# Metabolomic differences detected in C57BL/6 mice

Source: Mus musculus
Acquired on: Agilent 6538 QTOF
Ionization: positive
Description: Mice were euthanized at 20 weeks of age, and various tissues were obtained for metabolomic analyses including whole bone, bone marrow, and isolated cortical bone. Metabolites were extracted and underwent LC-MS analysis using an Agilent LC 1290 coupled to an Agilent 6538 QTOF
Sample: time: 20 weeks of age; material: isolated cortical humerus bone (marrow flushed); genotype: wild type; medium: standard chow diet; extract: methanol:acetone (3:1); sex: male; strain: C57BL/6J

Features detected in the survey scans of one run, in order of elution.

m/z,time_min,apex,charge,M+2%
335.159,7.02,2.4e3,-,-
315.026,7.02,2.3e3,-,-
615.250,7.02,2.2e3,-,-
325.589,7.02,2.0e3,-,-
661.247,7.02,2.0e3,-,-
139.523,7.02,1.9e3,-,-
586.228,7.05,1.0e4,1,51
580.281,7.05,9.7e3,1,-
459.241,7.05,6.1e3,-,-
497.463,7.05,5.1e3,-,-
296.050,7.05,4.2e3,-,-
156.513,7.05,3.9e3,-,-
276.632,7.05,3.7e3,-,-
252.954,7.05,3.7e3,-,-
317.606,7.05,3.4e3,-,-
259.652,7.05,3.4e3,2,-
258.638,7.05,2.9e3,-,-
715.427,7.05,2.6e3,-,-
193.996,7.05,2.2e3,-,-
326.593,7.05,1.9e3,-,-
579.268,7.05,1.8e3,-,-
573.257,7.05,1.7e3,-,-
654.290,7.05,1.6e3,-,-
1099.620,7.05,1.5e3,-,-
139.121,7.07,4.9e3,-,-
217.103,7.07,3.8e3,-,-
126.089,7.07,2.5e3,-,-
392.124,7.07,2.3e3,-,-
160.947,7.07,2.3e3,-,-
130.096,7.09,4.3e3,-,-
392.117,7.09,2.4e3,-,-
584.327,7.09,2.3e3,-,-
158.092,7.09,2.0e3,-,-
273.661,7.11,1.0e4,2,-
490.283,7.11,6.4e3,-,-
634.331,7.11,5.7e3,2,-
425.224,7.11,5.4e3,-,-
176.118,7.11,3.9e3,-,-
117.957,7.11,2.6e3,-,-
274.669,7.11,2.4e3,-,-
116.947,7.11,2.4e3,-,-
213.861,7.11,1.4e3,-,-
197.094,7.11,1.3e3,-,-
623.864,7.14,7.4e3,2,-
417.216,7.14,5.6e3,-,-
574.315,7.14,2.4e3,-,-
112.083,7.14,1.5e3,-,-
303.135,7.14,1.4e3,-,-
236.076,7.16,8.6e3,-,-
268.638,7.16,5.4e3,2,-
528.334,7.16,4.1e3,-,-
633.333,7.16,3.5e3,2,-
572.250,7.16,3.1e3,-,-
272.655,7.16,3.1e3,-,-
269.637,7.16,2.7e3,-,-
290.013,7.16,2.2e3,-,-
270.637,7.16,1.8e3,-,-
244.023,7.16,1.4e3,-,-
146.064,7.18,8.5e3,-,-
566.309,7.18,4.8e3,-,-
299.061,7.18,2.1e3,-,-
199.125,7.18,1.7e3,-,-
133.036,7.21,4.7e3,-,-
163.966,7.21,2.1e3,-,-
140.066,7.21,1.5e3,-,-
115.960,7.23,5.6e3,-,-
288.014,7.23,3.6e3,-,-
226.152,7.23,2.7e3,-,-
129.933,7.23,2.4e3,-,-
222.854,7.23,2.4e3,-,-
151.935,7.23,1.8e3,-,-
272.041,7.23,1.5e3,-,-
200.039,7.23,1.3e3,-,-
141.134,7.23,1.3e3,-,-
147.087,7.25,5.8e3,-,-
384.114,7.25,2.3e3,1,-
265.008,7.25,1.6e3,-,-
205.900,7.25,1.3e3,-,-
210.825,7.25,1.3e3,-,-
172.856,7.27,1.4e3,-,-
655.340,7.30,3.3e3,2,-
103.127,7.30,1.7e3,-,-
254.866,7.30,1.5e3,-,-
439.900,7.32,6.7e3,3,-
550.253,7.32,4.9e3,2,-
645.875,7.32,4.9e3,2,-
550.750,7.32,2.0e3,2,-
149.940,7.32,1.7e3,-,-
240.235,7.32,1.3e3,-,-
220.854,7.34,3.1e3,-,-
151.121,7.34,1.4e3,-,-
121.964,7.34,1.2e3,-,-
217.097,7.36,4.3e3,-,-
615.345,7.36,2.3e3,-,-
127.971,7.36,1.6e3,-,-
172.130,7.36,1.4e3,-,-
236.830,7.36,1.4e3,-,-
237.001,7.39,1.5e3,-,-
278.991,7.39,1.3e3,-,-
114.955,7.43,6.8e3,-,-
